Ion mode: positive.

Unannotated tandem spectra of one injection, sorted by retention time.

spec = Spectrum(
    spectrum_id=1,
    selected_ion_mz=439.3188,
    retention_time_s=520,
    mz=np.array([439.317, 437.207, 436.392, 307.154, 209.078, 174.025, 173.021, 81.070]),
    intensity=np.array([31, 6, 4, 4, 4, 12, 100, 4])
)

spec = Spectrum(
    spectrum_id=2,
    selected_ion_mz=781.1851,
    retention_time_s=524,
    mz=np.array([781.186, 431.086, 373.097, 357.068, 356.071, 355.070, 299.061, 285.011, 281.049, 223.063]),
    intensity=np.array([100, 5, 4, 9, 9, 10, 4, 5, 4, 5])
)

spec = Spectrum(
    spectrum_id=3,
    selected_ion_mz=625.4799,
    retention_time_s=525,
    mz=np.array([623.031, 622.029, 558.017, 541.009, 540.006, 477.990, 475.995, 455.987, 413.978, 393.970]),
    intensity=np.array([26, 100, 4, 2, 13, 6, 3, 3, 2, 3])
)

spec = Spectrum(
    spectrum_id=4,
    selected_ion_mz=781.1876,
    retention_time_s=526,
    mz=np.array([781.188, 360.031, 359.029, 357.068, 356.072, 355.071, 301.058, 299.064, 285.010, 223.063]),
    intensity=np.array([100, 4, 3, 12, 7, 12, 3, 6, 5, 6])
)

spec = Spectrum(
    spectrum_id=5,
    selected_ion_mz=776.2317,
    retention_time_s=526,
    mz=np.array([429.090, 371.101, 359.031, 356.071, 355.069, 341.018, 299.062, 285.010, 281.052, 223.064]),
    intensity=np.array([18, 32, 28, 37, 100, 20, 37, 18, 25, 32])
)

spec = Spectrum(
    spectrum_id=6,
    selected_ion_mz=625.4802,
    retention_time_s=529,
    mz=np.array([623.032, 622.029, 558.017, 541.009, 540.007, 477.989, 475.995, 455.988, 413.977, 393.971]),
    intensity=np.array([26, 100, 4, 3, 13, 5, 3, 3, 2, 3])
)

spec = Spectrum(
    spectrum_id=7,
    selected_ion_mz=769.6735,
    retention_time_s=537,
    mz=np.array([769.674, 435.278, 229.002, 213.006, 210.992, 197.011, 194.997, 180.982, 179.002, 164.985]),
    intensity=np.array([100, 11, 18, 15, 9, 13, 30, 13, 31, 14])
)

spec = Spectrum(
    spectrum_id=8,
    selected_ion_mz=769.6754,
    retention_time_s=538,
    mz=np.array([769.674, 229.001, 213.006, 210.990, 198.992, 197.012, 194.995, 180.981, 179.001, 164.987]),
    intensity=np.array([100, 12, 15, 9, 10, 16, 21, 10, 33, 11])
)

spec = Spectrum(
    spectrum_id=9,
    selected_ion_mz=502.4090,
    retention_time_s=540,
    mz=np.array([502.408, 486.412, 485.404, 460.361, 457.440, 441.438, 440.425, 412.396, 242.849, 141.059]),
    intensity=np.array([100, 7, 22, 6, 5, 6, 32, 11, 5, 6])
)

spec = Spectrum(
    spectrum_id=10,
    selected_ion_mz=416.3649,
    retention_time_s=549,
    mz=np.array([416.366, 205.122, 192.111, 191.107, 177.091, 164.083, 152.081, 151.075, 150.068, 123.080]),
    intensity=np.array([23, 3, 3, 22, 7, 2, 18, 100, 20, 3])
)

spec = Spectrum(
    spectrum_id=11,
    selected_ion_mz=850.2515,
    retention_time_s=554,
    mz=np.array([429.088, 371.101, 359.028, 357.070, 356.070, 355.071, 341.020, 299.063, 281.052, 223.064]),
    intensity=np.array([24, 38, 29, 20, 36, 100, 16, 26, 16, 19])
)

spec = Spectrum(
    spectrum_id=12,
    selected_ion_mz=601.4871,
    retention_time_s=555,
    mz=np.array([601.486, 321.242, 229.003, 213.006, 210.991, 197.012, 194.996, 180.979, 179.001, 164.985]),
    intensity=np.array([100, 27, 44, 36, 22, 51, 49, 27, 84, 34])
)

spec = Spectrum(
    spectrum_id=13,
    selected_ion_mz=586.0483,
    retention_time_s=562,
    mz=np.array([586.047, 559.020, 558.017, 475.996, 413.978, 393.974, 265.252, 264.268, 252.271, 198.130]),
    intensity=np.array([43, 16, 100, 15, 6, 8, 9, 29, 7, 7])
)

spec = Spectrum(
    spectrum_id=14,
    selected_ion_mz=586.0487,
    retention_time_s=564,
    mz=np.array([586.050, 584.484, 559.017, 558.019, 476.000, 455.988, 393.974, 265.256, 264.267, 135.119]),
    intensity=np.array([46, 8, 13, 100, 10, 10, 7, 8, 9, 7])
)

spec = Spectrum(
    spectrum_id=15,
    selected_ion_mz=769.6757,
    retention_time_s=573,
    mz=np.array([769.674, 435.280, 229.003, 213.011, 210.992, 197.013, 194.997, 180.981, 179.001, 164.985]),
    intensity=np.array([100, 9, 13, 10, 6, 11, 28, 8, 32, 10])
)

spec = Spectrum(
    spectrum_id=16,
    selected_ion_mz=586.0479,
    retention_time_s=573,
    mz=np.array([586.048, 559.021, 558.016, 523.453, 475.996, 455.987, 403.352, 393.976, 264.266, 135.115]),
    intensity=np.array([43, 10, 100, 5, 12, 13, 5, 5, 6, 5])
)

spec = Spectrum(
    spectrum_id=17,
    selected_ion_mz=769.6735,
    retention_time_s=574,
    mz=np.array([769.675, 229.002, 213.008, 210.993, 198.991, 197.012, 194.996, 180.978, 179.002, 164.986]),
    intensity=np.array([100, 23, 22, 13, 12, 19, 34, 14, 37, 10])
)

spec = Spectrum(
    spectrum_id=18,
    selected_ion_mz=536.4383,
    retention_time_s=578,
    mz=np.array([426.803, 408.786, 381.800, 299.305, 283.284, 282.279, 281.297, 265.274, 264.269, 121.100]),
    intensity=np.array([7, 6, 5, 18, 16, 100, 13, 7, 37, 5])
)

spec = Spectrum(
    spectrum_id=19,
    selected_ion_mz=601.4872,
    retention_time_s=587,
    mz=np.array([601.485, 229.002, 213.007, 210.992, 197.011, 194.995, 180.982, 180.002, 179.002, 164.986]),
    intensity=np.array([100, 35, 41, 25, 31, 58, 23, 20, 89, 35])
)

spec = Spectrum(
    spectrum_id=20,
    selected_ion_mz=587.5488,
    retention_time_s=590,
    mz=np.array([587.549, 586.047, 585.492, 585.452, 559.015, 558.019, 475.993, 455.982, 413.979, 393.969]),
    intensity=np.array([100, 9, 3, 3, 2, 20, 4, 2, 3, 3])
)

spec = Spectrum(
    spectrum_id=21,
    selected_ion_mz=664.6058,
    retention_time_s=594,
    mz=np.array([664.600, 662.575, 661.570, 607.390, 552.337, 551.327, 496.269, 495.265, 439.208, 381.326]),
    intensity=np.array([100, 10, 7, 9, 9, 15, 8, 23, 12, 11])
)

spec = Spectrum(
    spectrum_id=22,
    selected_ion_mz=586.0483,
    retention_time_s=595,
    mz=np.array([586.046, 584.471, 559.018, 558.016, 475.994, 455.986, 413.981, 393.974, 371.969, 137.058]),
    intensity=np.array([47, 9, 19, 100, 16, 13, 8, 12, 7, 7])
)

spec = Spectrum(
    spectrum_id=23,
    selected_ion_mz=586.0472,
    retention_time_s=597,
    mz=np.array([586.045, 559.019, 558.018, 475.989, 455.985, 413.998, 393.968, 331.957, 163.107]),
    intensity=np.array([37, 18, 100, 35, 12, 8, 13, 8, 9])
)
